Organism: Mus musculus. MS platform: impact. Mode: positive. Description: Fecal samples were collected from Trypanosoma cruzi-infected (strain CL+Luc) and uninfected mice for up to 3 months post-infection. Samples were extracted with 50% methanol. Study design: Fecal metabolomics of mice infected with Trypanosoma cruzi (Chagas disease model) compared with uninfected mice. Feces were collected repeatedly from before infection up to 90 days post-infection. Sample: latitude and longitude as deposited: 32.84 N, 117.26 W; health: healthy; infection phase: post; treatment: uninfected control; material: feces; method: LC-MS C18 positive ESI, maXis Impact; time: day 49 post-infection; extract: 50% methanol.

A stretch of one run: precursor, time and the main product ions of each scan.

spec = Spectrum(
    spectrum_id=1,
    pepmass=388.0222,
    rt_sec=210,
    ions=[
    (235.002, 100),
    (236.009, 14),
    (126.026, 10),
    (236.999, 9),
    (319.174, 8),
    (86.102, 6),
    (177.015, 6)
]
)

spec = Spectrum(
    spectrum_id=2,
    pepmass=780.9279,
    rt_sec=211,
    ions=[
    (289.142, 100),
    (374.196, 98),
    (342.168, 66),
    (221.095, 34),
    (195.081, 29),
    (408.190, 26),
    (317.137, 25),
    (267.102, 24),
    (245.153, 23),
    (375.197, 21),
    (257.117, 21),
    (177.107, 19),
    (330.205, 16),
    (299.127, 15),
    (426.202, 13),
    (539.283, 13),
    (298.181, 13),
    (180.070, 12)
]
)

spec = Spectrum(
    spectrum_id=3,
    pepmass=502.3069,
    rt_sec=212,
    ions=[
    (236.131, 100),
    (307.205, 19),
    (137.064, 18),
    (235.147, 16),
    (237.135, 16),
    (306.221, 15),
    (324.231, 13),
    (485.266, 10),
    (253.158, 7),
    (250.148, 7)
]
)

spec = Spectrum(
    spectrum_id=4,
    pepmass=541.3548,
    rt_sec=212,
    ions=[
    (206.121, 100),
    (171.153, 100),
    (100.080, 78),
    (277.194, 58),
    (393.288, 33),
    (539.268, 32),
    (215.142, 27),
    (375.279, 22),
    (207.124, 21),
    (425.241, 19),
    (278.198, 16),
    (136.080, 14),
    (120.084, 13),
    (86.102, 12),
    (172.158, 11),
    (205.137, 10),
    (442.268, 10),
    (199.184, 9)
]
)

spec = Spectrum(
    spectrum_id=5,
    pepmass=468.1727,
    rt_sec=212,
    ions=[
    (206.121, 100),
    (455.256, 56),
    (236.132, 47),
    (250.148, 19),
    (137.064, 17),
    (147.049, 14),
    (324.232, 14),
    (86.100, 11),
    (307.204, 11),
    (107.053, 9),
    (120.084, 8),
    (352.076, 7),
    (306.224, 7),
    (149.065, 7),
    (277.196, 6),
    (84.086, 5),
    (454.278, 5),
    (410.121, 5)
]
)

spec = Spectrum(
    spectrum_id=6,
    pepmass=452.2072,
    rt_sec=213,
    ions=[
    (299.186, 100),
    (159.095, 44),
    (120.085, 33),
    (260.060, 31),
    (239.178, 28),
    (215.130, 27),
    (273.168, 27),
    (86.101, 25),
    (188.038, 21),
    (130.071, 18),
    (132.086, 18),
    (110.075, 18),
    (187.091, 17),
    (300.190, 16),
    (157.994, 16),
    (159.116, 15),
    (136.081, 15),
    (174.024, 13)
]
)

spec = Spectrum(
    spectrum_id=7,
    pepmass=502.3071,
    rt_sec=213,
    ions=[
    (236.131, 100),
    (137.064, 21),
    (235.148, 17),
    (307.205, 17),
    (306.220, 16),
    (237.134, 14),
    (324.231, 13),
    (485.267, 9),
    (250.146, 8),
    (253.158, 5),
    (72.087, 5),
    (86.101, 5),
    (179.075, 5),
    (423.324, 5),
    (279.137, 4)
]
)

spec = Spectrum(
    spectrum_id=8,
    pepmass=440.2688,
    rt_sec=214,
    ions=[
    (206.121, 100),
    (147.048, 91),
    (204.105, 37),
    (294.221, 34),
    (277.194, 33),
    (201.058, 14),
    (207.124, 13),
    (425.246, 12),
    (205.136, 12),
    (323.094, 11),
    (107.053, 11),
    (203.121, 11),
    (276.211, 10),
    (177.058, 10),
    (223.148, 9),
    (86.101, 9),
    (119.054, 9),
    (72.087, 8)
]
)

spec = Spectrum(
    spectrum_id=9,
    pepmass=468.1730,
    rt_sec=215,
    ions=[
    (206.121, 100),
    (455.256, 41),
    (236.132, 33),
    (120.085, 23),
    (86.101, 22),
    (137.065, 19),
    (250.146, 18),
    (159.097, 18),
    (177.058, 17),
    (173.132, 16),
    (107.054, 15),
    (277.193, 12),
    (136.080, 11),
    (324.231, 11),
    (229.157, 10),
    (342.233, 10),
    (110.075, 9),
    (307.202, 9)
]
)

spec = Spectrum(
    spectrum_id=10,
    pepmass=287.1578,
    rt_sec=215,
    ions=[
    (215.128, 100),
    (108.049, 24),
    (156.016, 16),
    (92.055, 12),
    (216.133, 10),
    (159.092, 9),
    (110.068, 8),
    (119.090, 7),
    (158.064, 6),
    (107.054, 5),
    (129.068, 5),
    (135.081, 4)
]
)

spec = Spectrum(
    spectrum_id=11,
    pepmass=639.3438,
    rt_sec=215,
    ions=[
    (263.142, 100),
    (313.179, 57),
    (295.168, 48),
    (331.190, 47),
    (323.163, 37),
    (341.175, 34),
    (293.153, 31),
    (116.075, 30),
    (279.138, 28),
    (470.231, 27),
    (265.158, 27),
    (440.221, 25),
    (359.185, 24),
    (120.085, 23),
    (236.116, 21),
    (264.145, 19),
    (218.106, 18),
    (585.293, 17)
]
)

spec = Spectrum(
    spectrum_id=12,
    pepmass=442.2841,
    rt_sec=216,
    ions=[
    (206.122, 100),
    (147.048, 55),
    (323.094, 28),
    (201.059, 28),
    (204.106, 25),
    (294.220, 22),
    (207.123, 20),
    (215.143, 19),
    (277.195, 17),
    (86.102, 16),
    (425.246, 15),
    (148.051, 15),
    (177.059, 15),
    (324.098, 15),
    (107.054, 13),
    (256.061, 12),
    (187.147, 11),
    (276.211, 11)
]
)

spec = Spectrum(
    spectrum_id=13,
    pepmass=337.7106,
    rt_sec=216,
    ions=[
    (120.085, 100),
    (86.101, 19),
    (177.106, 18),
    (274.122, 16),
    (132.085, 14),
    (159.094, 10),
    (110.076, 10),
    (147.117, 10),
    (130.068, 8),
    (84.086, 8),
    (143.049, 8),
    (136.081, 7),
    (130.088, 6),
    (124.085, 6),
    (187.089, 6),
    (164.075, 6),
    (121.088, 5),
    (87.103, 5)
]
)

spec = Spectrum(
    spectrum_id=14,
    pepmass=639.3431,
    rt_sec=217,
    ions=[
    (263.142, 100),
    (313.178, 60),
    (295.168, 53),
    (331.189, 43),
    (323.163, 38),
    (116.075, 37),
    (341.174, 37),
    (265.158, 36),
    (218.106, 29),
    (236.116, 28),
    (293.153, 28),
    (279.137, 28),
    (120.085, 27),
    (359.184, 22),
    (470.230, 20),
    (251.142, 20),
    (440.220, 17),
    (349.201, 16)
]
)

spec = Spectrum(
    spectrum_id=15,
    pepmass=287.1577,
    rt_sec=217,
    ions=[
    (215.129, 100)
]
)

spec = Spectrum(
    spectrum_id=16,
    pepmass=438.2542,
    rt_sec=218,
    ions=[
    (147.048, 100),
    (204.106, 59),
    (348.125, 52),
    (436.228, 40),
    (292.206, 36),
    (291.069, 33),
    (419.200, 25),
    (120.085, 21),
    (206.121, 19),
    (86.101, 18),
    (323.094, 17),
    (229.159, 16),
    (275.178, 16),
    (349.127, 13),
    (119.054, 13),
    (363.199, 13),
    (205.108, 12),
    (435.222, 12)
]
)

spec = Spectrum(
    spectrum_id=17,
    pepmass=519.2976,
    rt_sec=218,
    ions=[
    (211.147, 100),
    (120.085, 65),
    (263.143, 59),
    (116.075, 58),
    (239.142, 43),
    (229.158, 43),
    (173.133, 34),
    (257.153, 25),
    (86.101, 24),
    (201.127, 23),
    (206.120, 21),
    (212.151, 14),
    (264.145, 12),
    (183.154, 11),
    (425.246, 9),
    (230.159, 9),
    (240.144, 7),
    (386.207, 7)
]
)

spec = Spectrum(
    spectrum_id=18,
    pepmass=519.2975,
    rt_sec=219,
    ions=[
    (211.148, 100),
    (120.085, 65),
    (116.076, 58),
    (173.132, 56),
    (263.142, 51),
    (239.142, 48),
    (86.101, 39),
    (229.157, 38),
    (201.127, 28),
    (257.153, 27),
    (206.120, 19),
    (212.151, 18),
    (264.144, 12),
    (207.084, 11),
    (320.167, 10),
    (183.153, 8),
    (150.062, 8),
    (386.210, 8)
]
)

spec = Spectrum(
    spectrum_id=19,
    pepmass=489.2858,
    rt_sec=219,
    ions=[
    (199.148, 100),
    (145.065, 65),
    (120.085, 48),
    (227.143, 37),
    (116.075, 30),
    (263.141, 27),
    (86.101, 25),
    (231.138, 20),
    (171.153, 18),
    (98.101, 16),
    (200.149, 12),
    (70.071, 11),
    (159.096, 9),
    (136.080, 8),
    (228.146, 5),
    (201.127, 5),
    (155.121, 5),
    (345.142, 5)
]
)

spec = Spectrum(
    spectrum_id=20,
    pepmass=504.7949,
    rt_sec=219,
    ions=[
    (236.132, 100),
    (502.293, 61),
    (137.064, 44),
    (86.101, 44),
    (159.095, 32),
    (485.265, 28),
    (229.159, 28),
    (173.133, 26),
    (110.075, 25),
    (185.169, 25),
    (250.149, 24),
    (503.295, 23),
    (120.085, 22),
    (486.271, 21),
    (237.134, 20),
    (179.075, 19),
    (136.080, 17),
    (205.101, 17)
]
)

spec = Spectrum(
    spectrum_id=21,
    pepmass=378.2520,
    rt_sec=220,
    ions=[
    (86.101, 100),
    (185.168, 66),
    (120.085, 39),
    (172.118, 25),
    (217.139, 20),
    (72.085, 15),
    (166.091, 15),
    (104.056, 11),
    (205.090, 10),
    (229.159, 8),
    (84.085, 8),
    (169.139, 7),
    (87.105, 7),
    (110.076, 7),
    (213.163, 7),
    (167.076, 6),
    (187.147, 6),
    (279.172, 6)
]
)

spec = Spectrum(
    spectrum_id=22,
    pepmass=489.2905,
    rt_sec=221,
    ions=[
    (145.065, 100),
    (199.148, 83),
    (120.086, 44),
    (86.101, 33),
    (116.074, 31),
    (227.142, 28),
    (263.141, 26),
    (200.150, 17),
    (98.101, 17),
    (233.169, 16),
    (171.153, 14),
    (136.082, 13),
    (159.095, 10),
    (121.087, 10),
    (70.035, 8),
    (99.060, 7),
    (130.090, 7),
    (84.087, 7)
]
)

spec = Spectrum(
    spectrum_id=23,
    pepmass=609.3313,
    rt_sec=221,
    ions=[
    (263.143, 100),
    (206.105, 94),
    (265.158, 81),
    (319.190, 57),
    (293.153, 52),
    (283.167, 45),
    (116.075, 38),
    (301.177, 36),
    (397.247, 30),
    (347.186, 30),
    (311.162, 28),
    (133.090, 28),
    (120.086, 27),
    (440.218, 25),
    (188.097, 23),
    (249.126, 20),
    (264.146, 20),
    (266.161, 19)
]
)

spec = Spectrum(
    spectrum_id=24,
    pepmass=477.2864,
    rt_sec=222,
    ions=[
    (187.148, 100),
    (120.085, 39),
    (263.142, 32),
    (116.075, 32),
    (215.143, 27),
    (188.150, 12),
    (354.231, 9),
    (264.147, 7),
    (86.101, 6),
    (142.127, 5),
    (147.120, 5),
    (216.147, 4),
    (175.117, 4)
]
)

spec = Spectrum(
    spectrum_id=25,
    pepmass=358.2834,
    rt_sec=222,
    ions=[
    (86.101, 100),
    (199.183, 42),
    (289.163, 20),
    (245.187, 16),
    (120.084, 15),
    (110.073, 15),
    (136.082, 8),
    (186.131, 8),
    (130.069, 8),
    (228.048, 7),
    (132.098, 7),
    (131.091, 7),
    (137.063, 6),
    (175.119, 6),
    (116.076, 6),
    (201.126, 6),
    (239.146, 6),
    (171.082, 6)
]
)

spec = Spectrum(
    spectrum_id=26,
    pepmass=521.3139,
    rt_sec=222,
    ions=[
    (118.090, 100),
    (231.174, 89),
    (263.141, 72),
    (211.147, 66),
    (116.075, 53),
    (120.085, 51),
    (259.168, 44),
    (229.157, 29),
    (86.101, 23),
    (239.142, 23),
    (100.081, 17),
    (257.153, 15),
    (406.239, 15),
    (264.145, 13),
    (232.177, 12),
    (212.150, 11),
    (365.119, 10),
    (173.132, 9)
]
)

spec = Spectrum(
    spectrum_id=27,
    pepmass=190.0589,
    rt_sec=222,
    ions=[
    (144.048, 100),
    (162.059, 77),
    (116.054, 63),
    (89.044, 9),
    (145.051, 7),
    (163.062, 6)
]
)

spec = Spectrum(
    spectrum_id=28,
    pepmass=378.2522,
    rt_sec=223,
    ions=[
    (120.085, 100),
    (193.126, 76),
    (263.141, 69),
    (147.120, 56),
    (86.101, 32),
    (229.157, 23),
    (70.069, 19),
    (363.219, 19),
    (105.075, 15),
    (233.169, 15),
    (217.141, 12),
    (110.075, 11),
    (172.118, 11),
    (264.142, 10),
    (130.068, 10),
    (121.089, 10),
    (119.088, 10),
    (145.107, 9)
]
)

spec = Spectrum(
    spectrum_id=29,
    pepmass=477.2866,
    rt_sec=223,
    ions=[
    (187.148, 100),
    (120.085, 43),
    (116.075, 35),
    (215.143, 30),
    (263.142, 29),
    (188.151, 11),
    (86.101, 8),
    (264.145, 5),
    (142.127, 5)
]
)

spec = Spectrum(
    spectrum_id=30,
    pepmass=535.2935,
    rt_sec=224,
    ions=[
    (245.153, 100),
    (263.142, 67),
    (132.069, 54),
    (116.075, 43),
    (273.147, 38),
    (120.084, 37),
    (225.163, 33),
    (253.158, 22),
    (246.155, 14),
    (86.102, 12),
    (130.090, 11),
    (243.173, 10),
    (264.145, 9),
    (112.080, 7),
    (227.141, 5),
    (274.151, 5),
    (226.166, 4),
    (271.172, 4)
]
)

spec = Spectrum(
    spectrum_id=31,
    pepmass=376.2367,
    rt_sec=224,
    ions=[
    (120.085, 100),
    (263.142, 49),
    (86.102, 30),
    (70.071, 23),
    (172.119, 20),
    (217.140, 16),
    (110.076, 14),
    (149.064, 13),
    (219.154, 12),
    (279.174, 12),
    (229.162, 12),
    (121.087, 11),
    (303.145, 9),
    (137.026, 8),
    (137.063, 8),
    (166.087, 7),
    (286.069, 7),
    (264.141, 6)
]
)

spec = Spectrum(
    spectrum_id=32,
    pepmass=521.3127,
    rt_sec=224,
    ions=[
    (231.173, 100),
    (118.091, 89),
    (211.148, 73),
    (263.142, 69),
    (120.085, 59),
    (116.075, 53),
    (259.169, 41),
    (239.142, 38),
    (229.158, 28),
    (86.101, 28),
    (365.122, 25),
    (257.154, 23),
    (232.178, 19),
    (100.080, 16),
    (159.094, 13),
    (183.152, 11),
    (201.124, 11),
    (136.080, 11)
]
)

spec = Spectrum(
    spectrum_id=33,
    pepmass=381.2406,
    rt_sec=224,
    ions=[
    (193.126, 100),
    (147.121, 87),
    (180.107, 76),
    (120.085, 59),
    (363.220, 26),
    (121.089, 20),
    (105.074, 20),
    (124.078, 14),
    (119.090, 12),
    (145.106, 11),
    (131.088, 11),
    (121.072, 10),
    (137.063, 10),
    (91.058, 10),
    (325.187, 9),
    (194.124, 9),
    (364.224, 9),
    (110.077, 9)
]
)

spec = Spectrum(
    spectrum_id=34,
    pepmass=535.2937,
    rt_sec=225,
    ions=[
    (245.153, 100),
    (263.142, 68),
    (132.070, 58),
    (116.075, 52),
    (120.085, 48),
    (273.148, 39),
    (225.163, 31),
    (253.158, 22),
    (264.144, 14),
    (130.090, 14),
    (246.156, 14),
    (86.101, 13),
    (243.174, 12),
    (533.260, 9),
    (86.066, 8),
    (112.080, 7),
    (274.152, 5),
    (133.073, 5)
]
)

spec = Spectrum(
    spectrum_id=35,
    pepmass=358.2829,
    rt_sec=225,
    ions=[
    (86.101, 100),
    (199.184, 38),
    (245.191, 18),
    (132.106, 7),
    (110.075, 7),
    (87.104, 6),
    (200.187, 6),
    (103.059, 5),
    (121.106, 5),
    (120.086, 5),
    (147.120, 5),
    (130.089, 4),
    (96.048, 4)
]
)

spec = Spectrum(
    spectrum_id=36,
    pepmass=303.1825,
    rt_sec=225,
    ions=[
    (180.105, 100),
    (124.080, 31),
    (120.085, 16),
    (138.096, 12),
    (96.084, 10),
    (181.109, 9),
    (163.116, 8),
    (121.093, 8),
    (162.062, 6),
    (145.105, 6),
    (162.097, 6),
    (173.100, 5),
    (191.110, 5),
    (130.069, 4),
    (117.075, 4),
    (155.090, 4),
    (213.158, 4),
    (131.090, 4)
]
)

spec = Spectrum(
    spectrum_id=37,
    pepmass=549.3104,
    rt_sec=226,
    ions=[
    (146.085, 100),
    (259.168, 73),
    (263.142, 56),
    (287.164, 45),
    (239.179, 32),
    (116.075, 31),
    (120.085, 27),
    (267.173, 14),
    (100.081, 13),
    (260.171, 11),
    (264.145, 9),
    (147.088, 9),
    (86.101, 7),
    (144.105, 7),
    (434.231, 6),
    (288.166, 6),
    (257.189, 6),
    (240.182, 5)
]
)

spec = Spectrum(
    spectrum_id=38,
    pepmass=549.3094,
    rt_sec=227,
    ions=[
    (146.085, 100),
    (259.168, 68),
    (263.142, 49),
    (116.075, 33),
    (287.163, 32),
    (239.179, 31),
    (120.085, 23),
    (100.080, 17),
    (267.174, 10),
    (260.171, 9),
    (264.145, 9),
    (86.101, 7),
    (147.089, 7),
    (288.167, 5),
    (434.229, 5),
    (241.159, 5),
    (240.181, 4),
    (144.105, 4)
]
)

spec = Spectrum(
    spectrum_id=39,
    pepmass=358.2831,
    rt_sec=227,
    ions=[
    (86.101, 100),
    (199.184, 51),
    (245.190, 15),
    (120.084, 8),
    (110.075, 8),
    (87.105, 6),
    (187.150, 6),
    (227.180, 5),
    (147.118, 5),
    (206.043, 4),
    (105.075, 4),
    (204.067, 4),
    (200.181, 4),
    (130.090, 4)
]
)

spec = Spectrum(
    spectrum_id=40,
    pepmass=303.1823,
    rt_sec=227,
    ions=[
    (180.106, 100),
    (124.079, 24),
    (163.114, 23),
    (121.105, 17),
    (145.106, 15),
    (149.098, 14),
    (119.092, 13),
    (138.094, 12),
    (191.111, 12),
    (181.110, 11),
    (107.054, 11),
    (159.122, 10),
    (155.086, 10),
    (110.074, 10),
    (173.100, 10),
    (131.088, 9),
    (136.079, 8),
    (84.085, 8)
]
)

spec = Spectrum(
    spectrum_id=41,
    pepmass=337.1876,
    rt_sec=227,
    ions=[
    (164.075, 100),
    (136.080, 33),
    (182.085, 21),
    (124.080, 15),
    (165.079, 8)
]
)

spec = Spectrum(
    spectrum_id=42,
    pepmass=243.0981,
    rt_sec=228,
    ions=[
    (172.091, 100),
    (198.070, 79),
    (216.081, 66),
    (170.075, 27),
    (145.080, 17),
    (200.085, 12),
    (130.069, 10),
    (173.093, 8),
    (199.073, 8),
    (217.083, 7),
    (118.069, 6),
    (103.058, 4),
    (190.101, 4)
]
)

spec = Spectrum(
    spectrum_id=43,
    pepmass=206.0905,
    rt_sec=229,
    ions=[
    (146.064, 100),
    (128.053, 27),
    (132.050, 13),
    (147.067, 6)
]
)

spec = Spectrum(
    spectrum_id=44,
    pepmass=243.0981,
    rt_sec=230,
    ions=[
    (172.091, 100),
    (198.070, 72),
    (216.080, 61),
    (170.075, 33),
    (145.080, 22),
    (200.085, 13),
    (130.069, 10),
    (199.074, 9),
    (173.095, 8),
    (103.059, 8),
    (118.070, 6),
    (190.100, 6),
    (217.082, 5),
    (157.068, 4)
]
)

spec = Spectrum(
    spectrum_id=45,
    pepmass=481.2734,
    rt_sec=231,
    ions=[
    (356.245, 100),
    (126.026, 52),
    (85.033, 33),
    (231.162, 29),
    (180.106, 22),
    (357.249, 21),
    (269.177, 20),
    (302.144, 19),
    (149.136, 18),
    (144.106, 15),
    (167.147, 14),
    (355.261, 13),
    (320.159, 10),
    (297.174, 9),
    (213.153, 9),
    (120.084, 7),
    (156.080, 7),
    (315.184, 7)
]
)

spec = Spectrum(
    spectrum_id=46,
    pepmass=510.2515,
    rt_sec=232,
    ions=[
    (357.226, 100),
    (273.170, 48),
    (260.059, 46),
    (331.212, 39),
    (215.129, 38),
    (434.183, 28),
    (188.037, 27),
    (358.231, 25),
    (318.102, 22),
    (376.141, 19),
    (157.992, 15),
    (286.074, 14),
    (332.219, 11),
    (229.154, 11),
    (120.084, 11),
    (86.101, 11),
    (180.107, 11),
    (184.078, 10)
]
)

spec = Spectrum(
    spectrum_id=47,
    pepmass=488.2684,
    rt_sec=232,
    ions=[
    (238.078, 100),
    (180.036, 40),
    (166.056, 31),
    (152.042, 28),
    (108.016, 24),
    (86.102, 21),
    (215.143, 21),
    (243.137, 19),
    (120.085, 17),
    (126.026, 15),
    (145.066, 15),
    (197.133, 13),
    (239.083, 12),
    (110.077, 10),
    (201.126, 9),
    (159.096, 9),
    (206.120, 9),
    (199.186, 9)
]
)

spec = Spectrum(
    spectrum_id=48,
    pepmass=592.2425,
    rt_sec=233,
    ions=[
    (209.136, 100),
    (476.248, 74),
    (333.224, 70),
    (351.234, 47),
    (477.251, 25),
    (458.237, 22),
    (334.228, 22),
    (210.139, 21),
    (126.027, 17),
    (352.237, 12),
    (227.147, 12),
    (315.214, 9),
    (208.067, 9),
    (494.258, 8),
    (199.152, 7),
    (459.243, 7),
    (173.101, 6),
    (263.143, 5)
]
)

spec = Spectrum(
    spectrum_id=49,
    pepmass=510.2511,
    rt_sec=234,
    ions=[
    (357.227, 100),
    (331.211, 50),
    (260.057, 39),
    (273.169, 34),
    (376.145, 34),
    (188.038, 26),
    (434.182, 25),
    (120.086, 24),
    (313.199, 21),
    (136.080, 21),
    (86.100, 20),
    (157.993, 19),
    (318.098, 19),
    (215.130, 18),
    (358.230, 18),
    (452.195, 17),
    (180.105, 17),
    (148.008, 16)
]
)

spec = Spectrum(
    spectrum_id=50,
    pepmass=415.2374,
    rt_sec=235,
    ions=[
    (220.137, 100),
    (250.148, 81),
    (137.064, 77),
    (237.163, 52),
    (267.173, 47),
    (107.054, 31),
    (221.140, 14),
    (251.150, 13),
    (179.074, 13),
    (149.064, 11),
    (72.086, 11),
    (238.166, 8),
    (268.177, 7),
    (138.067, 6),
    (159.096, 5)
]
)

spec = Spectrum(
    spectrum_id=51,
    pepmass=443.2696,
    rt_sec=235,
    ions=[
    (206.121, 100),
    (295.205, 37),
    (278.178, 22),
    (130.126, 19),
    (107.054, 15),
    (207.124, 14),
    (277.195, 9),
    (296.208, 8),
    (149.064, 5)
]
)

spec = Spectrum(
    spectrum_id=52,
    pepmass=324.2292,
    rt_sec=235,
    ions=[
    (133.105, 100),
    (105.074, 59),
    (131.090, 44),
    (147.121, 41),
    (86.101, 38),
    (175.116, 38),
    (132.107, 29),
    (119.090, 26),
    (193.126, 25),
    (91.059, 24),
    (149.100, 22),
    (151.078, 20),
    (157.106, 19),
    (151.116, 15),
    (109.069, 15),
    (107.052, 15),
    (129.074, 13),
    (93.074, 13)
]
)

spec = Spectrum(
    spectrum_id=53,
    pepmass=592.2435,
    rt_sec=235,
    ions=[
    (209.135, 100),
    (476.249, 64),
    (333.224, 59),
    (351.234, 44),
    (210.139, 24),
    (343.169, 23),
    (477.251, 20),
    (126.027, 19),
    (458.238, 18),
    (334.227, 17),
    (301.110, 15),
    (227.144, 14),
    (315.213, 11),
    (352.239, 10),
    (494.258, 10),
    (120.085, 10),
    (208.068, 9),
    (478.265, 9)
]
)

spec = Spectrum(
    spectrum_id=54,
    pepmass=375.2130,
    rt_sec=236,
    ions=[
    (303.180, 100),
    (304.184, 14)
]
)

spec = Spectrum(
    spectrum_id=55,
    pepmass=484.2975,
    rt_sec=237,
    ions=[
    (206.121, 100),
    (318.221, 52),
    (336.231, 50),
    (277.194, 19),
    (319.213, 14),
    (207.125, 13),
    (484.300, 13),
    (337.236, 10),
    (107.054, 9),
    (171.153, 7),
    (205.139, 4),
    (320.210, 4),
    (278.197, 4)
]
)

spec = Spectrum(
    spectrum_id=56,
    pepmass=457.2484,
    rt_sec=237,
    ions=[
    (229.158, 100),
    (206.121, 80),
    (309.184, 47),
    (199.183, 36),
    (126.096, 34),
    (86.101, 25),
    (144.108, 24),
    (70.071, 24),
    (107.053, 17),
    (291.176, 16),
    (292.158, 15),
    (183.151, 13),
    (251.147, 12),
    (230.160, 12),
    (120.085, 11),
    (110.075, 10),
    (180.106, 10),
    (207.123, 10)
]
)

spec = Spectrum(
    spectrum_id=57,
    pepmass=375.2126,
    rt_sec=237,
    ions=[
    (303.181, 100),
    (304.184, 16),
    (120.085, 9),
    (137.063, 7),
    (121.105, 5),
    (263.141, 4)
]
)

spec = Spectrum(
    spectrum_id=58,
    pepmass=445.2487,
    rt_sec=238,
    ions=[
    (250.147, 100),
    (267.174, 72),
    (137.064, 65),
    (251.151, 16),
    (268.177, 12),
    (179.074, 12),
    (72.086, 6),
    (138.067, 6)
]
)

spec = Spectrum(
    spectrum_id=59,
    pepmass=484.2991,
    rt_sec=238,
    ions=[
    (206.121, 100),
    (484.302, 46),
    (318.220, 44),
    (336.231, 40),
    (319.208, 16),
    (156.081, 15),
    (277.194, 15),
    (482.288, 15),
    (207.125, 14),
    (337.236, 13),
    (110.075, 12),
    (438.301, 10),
    (107.054, 9),
    (171.154, 8),
    (180.106, 7),
    (86.103, 7),
    (114.096, 5),
    (278.195, 5)
]
)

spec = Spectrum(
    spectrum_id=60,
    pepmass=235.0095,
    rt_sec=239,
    ions=[
    (164.022, 100),
    (193.977, 51),
    (207.992, 34),
    (191.031, 33),
    (110.075, 27),
    (97.016, 24),
    (203.030, 23),
    (175.081, 20),
    (79.060, 19),
    (177.017, 19),
    (119.091, 18)
]
)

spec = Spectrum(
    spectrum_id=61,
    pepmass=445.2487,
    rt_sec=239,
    ions=[
    (250.147, 100),
    (137.064, 76),
    (267.173, 67),
    (251.150, 17),
    (179.074, 15),
    (268.177, 11),
    (72.086, 8),
    (138.067, 7)
]
)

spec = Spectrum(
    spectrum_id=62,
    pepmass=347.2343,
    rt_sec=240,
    ions=[
    (159.121, 100),
    (329.214, 76),
    (145.106, 76),
    (157.105, 62),
    (311.204, 59),
    (161.137, 58),
    (273.170, 53),
    (147.121, 49),
    (345.190, 48),
    (131.090, 43),
    (173.136, 42),
    (203.110, 41),
    (171.121, 40),
    (217.126, 39),
    (253.199, 32),
    (143.089, 31),
    (254.206, 31),
    (133.105, 30)
]
)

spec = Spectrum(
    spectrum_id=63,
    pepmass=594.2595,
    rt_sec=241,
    ions=[
    (478.264, 100),
    (335.240, 81),
    (460.254, 63),
    (479.267, 31),
    (208.068, 25),
    (336.243, 21),
    (461.256, 20),
    (126.026, 20),
    (353.250, 20),
    (227.146, 15),
    (317.229, 12),
    (253.162, 10),
    (480.266, 8),
    (352.161, 6),
    (354.253, 6),
    (378.176, 5),
    (462.256, 5),
    (229.162, 5)
]
)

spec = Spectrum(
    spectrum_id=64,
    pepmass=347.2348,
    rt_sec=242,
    ions=[
    (273.170, 100),
    (345.192, 86),
    (159.120, 16),
    (274.173, 14),
    (157.105, 8),
    (145.106, 7),
    (161.135, 7),
    (311.203, 7),
    (131.089, 7),
    (329.213, 6),
    (147.121, 6),
    (133.106, 6),
    (151.078, 5),
    (265.199, 5),
    (119.091, 5),
    (253.197, 5),
    (283.211, 4),
    (93.075, 4)
]
)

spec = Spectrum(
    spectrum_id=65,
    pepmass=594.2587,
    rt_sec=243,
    ions=[
    (478.264, 100),
    (335.240, 85),
    (462.269, 78),
    (460.253, 65),
    (337.255, 37),
    (208.067, 36),
    (479.268, 30),
    (126.026, 30),
    (227.146, 25),
    (336.243, 23),
    (353.250, 22),
    (461.257, 21),
    (463.272, 16),
    (480.275, 14),
    (317.229, 13),
    (253.162, 12),
    (319.246, 12),
    (199.151, 10)
]
)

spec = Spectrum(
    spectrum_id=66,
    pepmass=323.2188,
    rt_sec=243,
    ions=[
    (131.075, 100),
    (164.075, 14),
    (103.079, 13),
    (160.081, 12),
    (133.104, 11),
    (220.173, 10),
    (136.080, 9),
    (59.054, 8),
    (73.034, 7),
    (107.055, 7),
    (148.083, 7),
    (107.091, 7),
    (132.081, 7),
    (145.105, 6),
    (177.053, 6),
    (283.206, 5),
    (154.126, 5),
    (95.091, 5)
]
)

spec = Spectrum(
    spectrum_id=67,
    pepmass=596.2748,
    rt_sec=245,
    ions=[
    (462.269, 100),
    (337.255, 46),
    (463.272, 30),
    (319.245, 14),
    (126.026, 14),
    (338.259, 13),
    (227.146, 12),
    (208.067, 11),
    (480.279, 8),
    (464.270, 7),
    (209.136, 5),
    (199.152, 5),
    (213.167, 5),
    (227.183, 4)
]
)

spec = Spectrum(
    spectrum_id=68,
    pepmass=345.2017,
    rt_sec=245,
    ions=[
    (273.170, 100),
    (274.173, 12)
]
)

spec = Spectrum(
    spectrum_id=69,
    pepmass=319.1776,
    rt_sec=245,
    ions=[
    (148.080, 100),
    (194.084, 75),
    (166.090, 62),
    (134.064, 25),
    (176.074, 16),
    (149.085, 11),
    (195.089, 9),
    (135.070, 9),
    (106.069, 8),
    (167.093, 7),
    (124.079, 6),
    (136.080, 5),
    (138.096, 4),
    (259.144, 4)
]
)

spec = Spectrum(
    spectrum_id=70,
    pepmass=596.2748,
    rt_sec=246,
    ions=[
    (462.269, 100),
    (337.255, 48),
    (463.272, 32),
    (126.026, 16),
    (319.245, 15),
    (338.259, 13),
    (227.146, 13),
    (208.067, 13),
    (480.280, 8),
    (464.270, 7),
    (199.151, 6),
    (213.167, 6),
    (209.136, 6),
    (227.183, 5),
    (159.121, 4),
    (320.248, 4),
    (241.198, 4)
]
)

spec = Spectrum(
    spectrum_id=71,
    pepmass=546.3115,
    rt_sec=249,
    ions=[
    (238.077, 100),
    (178.090, 23),
    (180.037, 21),
    (166.057, 17),
    (108.016, 13),
    (239.079, 12),
    (152.041, 12),
    (291.172, 12),
    (319.167, 10),
    (126.027, 7),
    (159.094, 7),
    (116.076, 4)
]
)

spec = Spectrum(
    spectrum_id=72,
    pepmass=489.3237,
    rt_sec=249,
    ions=[
    (233.168, 100),
    (120.085, 44),
    (261.162, 37),
    (86.101, 30),
    (116.074, 23),
    (229.158, 18),
    (234.170, 14),
    (262.166, 8),
    (345.147, 8),
    (349.143, 5)
]
)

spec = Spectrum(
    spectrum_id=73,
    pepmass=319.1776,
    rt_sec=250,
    ions=[
    (148.080, 100),
    (194.085, 71),
    (166.090, 61),
    (134.064, 22),
    (176.075, 19),
    (136.079, 14),
    (164.074, 14),
    (149.085, 12),
    (135.071, 11),
    (124.080, 8),
    (106.070, 7),
    (138.097, 6),
    (195.089, 6),
    (167.094, 5),
    (259.147, 5)
]
)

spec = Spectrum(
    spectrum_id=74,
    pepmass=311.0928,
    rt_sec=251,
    ions=[
    (156.081, 100),
    (156.015, 40),
    (108.049, 38),
    (92.054, 24),
    (245.107, 10),
    (154.065, 10),
    (173.062, 9),
    (155.072, 7),
    (218.027, 6),
    (157.083, 6),
    (230.083, 5),
    (141.057, 4)
]
)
